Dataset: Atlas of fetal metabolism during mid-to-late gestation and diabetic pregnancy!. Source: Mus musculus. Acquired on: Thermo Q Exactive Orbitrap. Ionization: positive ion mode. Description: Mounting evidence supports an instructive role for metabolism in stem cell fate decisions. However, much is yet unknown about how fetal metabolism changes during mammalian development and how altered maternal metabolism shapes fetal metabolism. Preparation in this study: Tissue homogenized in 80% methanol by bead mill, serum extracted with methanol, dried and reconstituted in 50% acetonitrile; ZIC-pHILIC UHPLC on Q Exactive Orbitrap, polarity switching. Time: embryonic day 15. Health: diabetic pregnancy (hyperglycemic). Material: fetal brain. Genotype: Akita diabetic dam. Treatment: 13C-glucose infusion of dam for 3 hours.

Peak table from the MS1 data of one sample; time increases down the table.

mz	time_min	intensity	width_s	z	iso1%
122.081	22.84	1.4e4	238	-	-
287.220	22.84	1.4e4	27	-	-
201.159	22.84	1.3e4	26	-	-
283.262	22.84	1.3e4	16	-	-
408.367	22.84	1.3e4	16	-	-
373.943	22.84	1.3e4	162	-	-
452.393	22.84	1.3e4	13	-	-
318.937	22.84	1.2e4	30	-	-
453.901	22.84	1.2e4	138	-	-
179.106	22.84	1.2e4	26	-	-
364.340	22.84	1.2e4	13	-	-
293.221	22.84	1.1e4	16	-	-
526.429	22.84	1.1e4	16	-	-
149.023	22.90	1.8e5	23	1	9
290.268	22.90	1.5e5	20	1	19
447.913	22.90	1.1e5	16	-	-
278.210	22.90	1.0e5	20	1	15
212.129	22.90	9.3e4	30	-	-
449.910	22.90	9.0e4	16	-	-
430.886	22.90	8.5e4	16	-	-
432.883	22.90	7.3e4	16	-	-
205.085	22.90	6.9e4	23	-	-
415.210	22.90	6.6e4	20	1	29
445.916	22.90	6.0e4	16	-	-
329.004	22.90	5.5e4	23	-	-
295.237	22.90	4.7e4	16	-	-
428.889	22.90	4.2e4	16	-	-
258.242	22.90	4.1e4	20	-	-
451.907	22.90	4.0e4	16	-	-
223.096	22.90	3.9e4	23	-	-
406.221	22.90	3.9e4	26	-	-
315.252	22.90	3.6e4	20	-	-
351.936	22.90	3.6e4	173	-	-
244.226	22.90	3.5e4	20	-	-
353.265	22.90	3.3e4	16	-	-
212.178	22.90	3.3e4	23	-	-
434.880	22.90	3.2e4	16	-	-
381.296	22.90	3.0e4	16	-	-
330.216	22.90	2.8e4	23	-	-
267.205	22.90	2.7e4	16	-	-
256.226	22.90	2.6e4	20	-	-
222.148	22.90	2.3e4	16	-	-
375.936	22.90	2.3e4	26	-	-
171.137	22.90	2.1e4	44	-	-
261.158	22.90	2.1e4	23	-	-
316.283	22.90	2.0e4	20	-	-
177.054	22.90	1.8e4	23	-	-
227.199	22.90	1.8e4	23	-	-
376.341	22.90	1.8e4	16	-	-
335.156	22.90	1.7e4	23	-	-
310.200	22.90	1.7e4	27	-	-
545.997	22.90	1.6e4	26	-	-
255.231	22.90	1.6e4	20	-	-
193.158	22.90	1.5e4	20	-	-
286.273	22.90	1.5e4	16	-	-
217.179	22.90	1.5e4	40	-	-
174.148	22.90	1.5e4	26	-	-
232.190	22.90	1.5e4	20	-	-
91.054	22.90	1.4e4	26	-	-
230.210	22.90	1.4e4	20	-	-
299.257	22.90	1.3e4	26	-	-
240.195	22.90	1.3e4	16	-	-
316.187	22.90	1.2e4	16	-	-
269.185	22.90	1.2e4	16	-	-
213.184	22.90	1.2e4	23	-	-
223.168	22.90	1.2e4	20	-	-
270.278	22.90	1.2e4	13	-	-
253.190	22.90	1.2e4	16	-	-
294.205	22.90	1.2e4	16	-	-
344.033	22.90	1.1e4	13	-	-
251.126	22.90	1.1e4	13	-	-
388.210	22.90	1.0e4	16	-	-
346.330	22.90	9.3e3	13	-	-
204.159	22.90	9.2e3	27	-	-
400.242	22.95	2.0e5	26	1	20
238.179	22.95	1.2e5	20	1	15
250.179	22.95	1.0e5	20	1	18
117.070	22.95	9.9e4	23	1	12
383.216	22.95	9.1e4	26	1	21
158.153	22.95	7.8e4	23	-	-
330.168	22.95	6.6e4	23	-	-
200.200	22.95	4.9e4	20	-	-
405.198	22.95	4.8e4	26	1	19
272.257	22.95	4.5e4	20	-	-
190.049	22.95	4.3e4	27	-	-
172.169	22.95	4.3e4	23	-	-
200.164	22.95	4.0e4	27	-	-
214.179	22.95	3.9e4	23	-	-
220.169	22.95	3.7e4	17	-	-
224.200	22.95	3.3e4	20	-	-
300.288	22.95	3.2e4	20	-	-
211.169	22.95	2.8e4	23	-	-
231.115	22.95	2.6e4	26	-	-
370.232	22.95	2.5e4	26	-	-
227.211	22.95	2.4e4	30	-	-
225.195	22.95	2.4e4	20	-	-
353.205	22.95	2.3e4	26	-	-
198.185	22.95	2.3e4	20	-	-
297.158	22.95	2.2e4	23	-	-
680.477	22.95	2.2e4	17	1	47
216.195	22.95	2.1e4	23	-	-
219.098	22.95	2.1e4	20	-	-
161.096	22.95	2.0e4	23	-	-
327.077	22.95	1.9e4	17	-	-
262.237	22.95	1.8e4	20	-	-
156.138	22.95	1.8e4	23	-	-
336.324	22.95	1.8e4	17	-	-
166.086	22.95	1.7e4	27	-	-
177.127	22.95	1.7e4	20	-	-
284.294	22.95	1.7e4	17	-	-
194.153	22.95	1.7e4	23	-	-
370.980	22.95	1.6e4	30	-	-
91.054	22.95	1.6e4	20	-	-
328.200	22.95	1.6e4	20	-	-
162.112	22.95	1.6e4	26	-	-
212.049	22.95	1.5e4	26	-	-
242.210	22.95	1.4e4	20	-	-
286.200	22.95	1.4e4	26	-	-
313.982	22.95	1.4e4	33	-	-
336.179	22.95	1.4e4	23	-	-
201.184	22.95	1.3e4	13	-	-
243.137	22.95	1.3e4	30	-	-
234.184	22.95	1.3e4	20	-	-
236.163	22.95	1.2e4	16	-	-
280.262	22.95	1.2e4	23	-	-
154.122	22.95	1.1e4	24	-	-
445.163	22.95	1.1e4	34	-	-
163.075	22.95	1.1e4	30	-	-
208.169	22.95	1.1e4	13	-	-
146.117	22.95	1.1e4	30	-	-
170.153	22.95	1.0e4	30	-	-
241.215	22.95	9.9e3	13	-	-
331.200	22.95	9.4e3	20	-	-
274.175	22.95	9.2e3	34	-	-
149.059	22.95	9.0e3	30	-	-
188.164	22.95	8.5e3	27	-	-
252.195	22.95	8.2e3	13	-	-
175.148	22.95	7.8e3	13	-	-
237.195	23.01	2.4e5	20	1	14
338.340	23.01	1.8e5	17	1	24
249.195	23.01	1.3e5	20	1	16
256.262	23.01	1.0e5	17	1	20
236.073	23.01	6.5e4	27	-	-
210.185	23.01	5.7e4	20	-	-
188.957	23.01	4.9e4	24	-	-
190.957	23.01	4.4e4	24	-	-
181.133	23.01	3.3e4	20	-	-
186.185	23.01	3.3e4	20	-	-
151.086	23.01	3.1e4	23	-	-
214.216	23.01	2.7e4	17	-	-
242.247	23.01	2.6e4	17	-	-
180.101	23.01	2.5e4	27	-	-
355.367	23.01	2.2e4	17	-	-
226.179	23.01	2.1e4	20	-	-
400.886	23.01	2.0e4	27	-	-
219.046	23.01	1.9e4	23	-	-
241.085	23.01	1.9e4	20	-	-
230.117	23.01	1.8e4	23	-	-
165.102	23.01	1.8e4	23	-	-
396.914	23.01	1.7e4	66	-	-
223.180	23.01	1.7e4	13	-	-
391.959	23.01	1.6e4	185	-	-
226.121	23.01	1.6e4	17	-	-
144.138	23.01	1.6e4	23	-	-
433.355	23.01	1.5e4	17	-	-
251.175	23.01	1.5e4	20	-	-
162.091	23.01	1.5e4	20	-	-
222.184	23.01	1.4e4	13	-	-
182.117	23.01	1.3e4	27	-	-
164.106	23.01	1.1e4	14	-	-
147.080	23.01	1.1e4	27	-	-
166.122	23.01	1.1e4	24	-	-
119.085	23.01	1.0e4	31	-	-
168.138	23.01	1.0e4	67	-	-
179.117	23.01	9.0e3	28	-	-
125.107	23.01	8.2e3	21	-	-
169.133	23.06	6.8e4	31	-	-
236.200	23.06	2.3e4	17	-	-
181.169	23.06	1.7e4	17	-	-
136.112	23.06	9.4e3	39	-	-
171.088	23.06	8.2e3	58	-	-
220.132	23.12	1.0e5	20	1	15
202.122	23.12	8.5e4	17	-	-
132.076	23.12	2.0e4	104	-	-
147.076	23.12	1.6e4	117	-	-
139.122	23.12	1.0e4	14	-	-
250.190	23.12	7.8e3	27	-	-
246.242	23.18	2.1e5	21	1	16
158.096	23.18	3.7e4	21	-	-
226.158	23.18	1.6e4	18	-	-
195.112	23.18	9.0e3	21	-	-
219.148	23.18	8.4e3	61	-	-
313.320	23.18	6.7e3	21	-	-
285.289	23.18	5.3e3	14	-	-
85.051	23.18	4.8e3	79	-	-
218.210	23.23	6.8e4	21	1	13
122.060	23.23	4.9e4	28	-	-
144.080	23.23	2.1e4	21	-	-
184.169	23.23	1.8e4	35	-	-
308.089	23.23	1.3e4	99	-	-
198.054	23.23	9.4e3	22	-	-
234.090	23.23	5.9e3	43	-	-
89.071	23.23	5.1e3	32	-	-
138.066	23.30	1.7e4	49	-	-
147.055	23.35	5.7e3	25	-	-
129.065	23.35	4.0e3	65	-	-
134.044	23.35	3.5e3	32	-	-
212.115	23.48	1.2e4	79	-	-
164.970	23.48	9.1e3	125	-	-
138.054	23.48	3.6e3	54	-	-
151.032	23.54	6.7e3	25	-	-
298.345	23.54	6.3e3	51	-	-
216.941	23.54	3.4e3	18	-	-
178.986	23.60	3.9e4	147	-	-
180.981	23.60	1.7e4	129	-	-
200.967	23.60	1.6e4	193	-	-
169.001	23.60	1.1e4	140	-	-
270.314	23.60	7.9e3	40	-	-
209.012	23.60	4.7e3	72	-	-
642.600	23.60	4.2e3	36	-	-
166.965	23.60	3.6e3	29	-	-
183.992	23.60	3.4e3	43	-	-
196.012	23.66	1.2e4	140	-	-
212.118	23.66	9.1e3	33	-	-
194.005	23.66	5.6e3	97	-	-
188.947	23.66	4.4e3	61	-	-
190.143	23.66	3.6e3	47	-	-
212.073	23.72	1.2e4	36	-	-
171.104	23.72	4.5e3	62	-	-
171.104	23.72	4.5e3	97	-	-
230.130	23.72	4.3e3	36	-	-
366.072	23.72	3.7e3	33	-	-
242.283	23.78	2.3e4	54	1	17
202.963	23.78	6.5e3	179	-	-
193.001	23.84	7.8e4	148	-	-
194.997	23.84	3.3e4	133	-	-
214.252	23.84	1.9e4	65	-	-
212.024	23.84	5.5e3	126	-	-
196.994	23.84	4.1e3	76	-	-
181.014	23.84	3.7e3	69	-	-
183.017	23.84	3.7e3	72	-	-
194.128	23.84	3.6e3	94	-	-
331.172	23.84	3.6e3	36	-	-
212.090	23.90	3.9e4	40	-	-
181.996	24.08	8.5e3	144	-	-
295.971	24.08	6.2e3	187	-	-
198.007	24.08	5.4e3	119	-	-
216.978	24.08	4.8e3	87	-	-
210.028	24.14	1.1e4	162	-	-
207.017	24.14	1.1e4	148	-	-
244.262	24.14	4.5e3	36	-	-
170.997	24.14	3.9e3	94	-	-
191.127	24.14	3.8e3	108	-	-
171.106	24.20	3.9e3	22	-	-
209.193	24.20	3.8e3	90	-	-
260.148	24.26	3.6e3	61	-	-
364.340	24.26	3.5e3	94	-	-
241.215	24.26	3.4e3	79	-	-
218.109	24.26	3.4e3	21	-	-
240.135	24.32	3.5e3	33	-	-
225.184	24.38	4.1e3	68	-	-
344.033	24.44	3.9e3	29	-	-
327.169	24.44	3.6e3	72	-	-
343.204	24.50	4.0e3	68	-	-
346.030	24.50	3.8e3	43	-	-
241.143	24.56	3.9e3	25	-	-
149.059	24.62	3.6e3	36	-	-
385.145	24.62	3.5e3	28	-	-
171.120	24.68	6.4e3	58	-	-
269.210	24.74	4.0e3	54	-	-
138.091	24.74	3.9e3	79	-	-
366.209	24.80	4.6e3	147	-	-
258.278	24.86	5.2e3	87	-	-
164.136	24.86	3.9e3	169	-	-
211.096	24.92	3.5e3	87	-	-
170.081	24.92	3.4e3	22	-	-
113.060	25.04	3.7e3	40	-	-
422.183	25.04	3.5e3	18	-	-
194.153	25.16	1.2e4	50	-	-
140.070	25.16	4.8e3	179	-	-
136.112	25.16	4.1e3	93	-	-
152.070	25.16	3.7e3	40	-	-
230.130	25.22	5.6e3	40	-	-
171.104	25.22	5.3e3	54	-	-
212.116	25.28	1.3e4	33	-	-
212.075	25.28	1.2e4	36	-	-
409.243	25.28	7.3e3	225	-	-
159.149	25.28	7.3e3	222	-	-
177.085	25.28	4.4e3	190	-	-
171.129	25.28	4.0e3	18	-	-
344.225	25.28	3.9e3	32	-	-
240.135	25.28	3.5e3	54	-	-
89.071	25.28	3.5e3	54	-	-
361.174	25.28	3.5e3	22	-	-
230.247	25.34	5.6e4	43	1	15
135.080	25.40	4.4e3	144	-	-
155.081	25.40	4.0e3	82	-	-
171.120	25.46	8.1e3	71	-	-
300.927	25.52	4.1e3	180	-	-
171.171	25.58	8.1e3	148	-	-
212.069	25.58	7.0e3	40	-	-
126.074	25.58	3.6e3	58	-	-
371.314	25.64	3.9e3	76	-	-
304.298	25.70	1.5e4	50	-	-
171.053	25.70	9.3e3	136	-	-
341.216	25.70	5.1e3	96	-	-
91.054	25.70	4.4e3	149	-	-
116.107	25.76	4.3e3	146	-	-
180.112	25.76	4.0e3	79	-	-
225.183	25.76	4.0e3	28	-	-
193.143	25.76	3.7e3	25	-	-
201.148	25.82	4.4e3	46	-	-
139.075	25.82	4.1e3	195	-	-
309.179	25.82	4.0e3	129	-	-
119.085	25.82	3.9e3	49	-	-
262.942	25.82	3.5e3	39	-	-
346.030	25.87	4.3e3	28	-	-
211.096	25.87	3.8e3	60	-	-
238.199	25.87	3.8e3	46	-	-
202.122	25.87	3.4e3	25	-	-
202.216	25.93	2.4e4	43	-	-
205.143	25.93	4.0e3	28	-	-
331.184	25.93	3.8e3	46	-	-
212.177	25.99	3.7e4	53	-	-
228.268	25.99	8.0e3	85	-	-
268.102	25.99	4.4e3	64	-	-
148.096	25.99	4.2e3	110	-	-
115.095	25.99	4.2e3	53	-	-
239.236	25.99	4.1e3	63	-	-
460.032	25.99	3.9e3	53	-	-
104.099	26.05	4.7e3	88	-	-
215.101	26.05	4.2e3	103	-	-
488.981	26.05	3.5e3	14	-	-
490.978	26.11	6.5e3	25	-	-
247.225	26.11	4.5e3	231	-	-
319.165	26.11	4.3e3	168	-	-
241.143	26.11	3.9e3	118	-	-
422.183	26.17	5.0e3	74	-	-
243.194	26.17	4.3e3	172	-	-
103.087	26.17	3.9e3	39	-	-
366.209	26.23	4.6e3	84	-	-
218.109	26.23	4.4e3	107	-	-
254.149	26.29	4.7e3	164	-	-
193.143	26.29	3.6e3	32	-	-
153.050	26.40	4.7e3	66	-	-
209.153	26.40	4.1e3	179	-	-
208.108	26.40	3.9e3	39	-	-
240.122	26.40	3.6e3	35	-	-
241.179	26.52	4.4e3	32	-	-
212.051	26.64	9.8e3	21	-	-
174.185	26.64	4.7e3	28	-	-
240.135	26.64	4.0e3	88	-	-
143.070	26.64	3.7e3	46	-	-
212.138	26.70	1.0e4	66	-	-
213.195	26.70	4.5e3	52	-	-
268.102	26.70	4.1e3	42	-	-
230.130	26.70	3.9e3	28	-	-
158.190	26.76	3.5e4	63	1	11
171.137	26.76	2.3e4	39	-	-
200.236	26.76	7.7e3	106	-	-
214.216	26.76	7.5e3	49	-	-
223.168	26.76	4.3e3	21	-	-
186.221	26.82	3.6e4	159	1	14
245.210	26.82	4.7e3	231	-	-
259.189	26.82	3.5e3	21	-	-
212.178	26.88	2.6e4	25	-	-
226.159	26.88	4.2e3	46	-	-
343.204	26.88	4.0e3	117	-	-
170.081	26.88	4.0e3	56	-	-
139.086	26.93	3.7e3	31	-	-
205.117	26.93	3.5e3	60	-	-
370.184	26.99	5.0e3	259	-	-
460.032	26.99	4.0e3	35	-	-
212.059	27.05	3.9e4	21	-	-
141.065	27.05	4.9e3	185	-	-
211.066	27.05	4.3e3	52	-	-
89.071	27.05	3.8e3	38	-	-
164.091	27.11	4.2e3	35	-	-
280.153	27.11	4.1e3	35	-	-
324.142	27.11	3.7e3	17	-	-
171.087	27.16	1.1e4	144	-	-
212.122	27.16	5.9e3	39	-	-
319.165	27.16	4.4e3	17	-	-
309.179	27.16	3.8e3	67	-	-
294.132	27.22	4.5e3	59	-	-
231.158	27.22	4.4e3	116	-	-
173.136	27.22	3.8e3	24	-	-
512.413	27.22	3.7e3	28	-	-
239.098	27.22	3.5e3	24	-	-
212.179	27.34	2.2e4	34	-	-
174.075	27.34	3.8e3	31	-	-
116.107	27.45	3.9e3	35	-	-
193.143	27.45	3.9e3	41	-	-
171.120	27.51	6.9e3	21	-	-
118.052	27.51	5.3e3	38	-	-
104.042	27.51	4.8e3	55	-	-
460.033	27.51	4.3e3	21	-	-
252.206	27.51	4.2e3	17	-	-
193.158	27.51	3.4e3	21	-	-
112.050	27.57	4.5e3	28	-	-
243.194	27.62	4.2e3	66	-	-
104.074	27.62	3.6e3	21	-	-
212.065	27.80	1.9e4	38	-	-
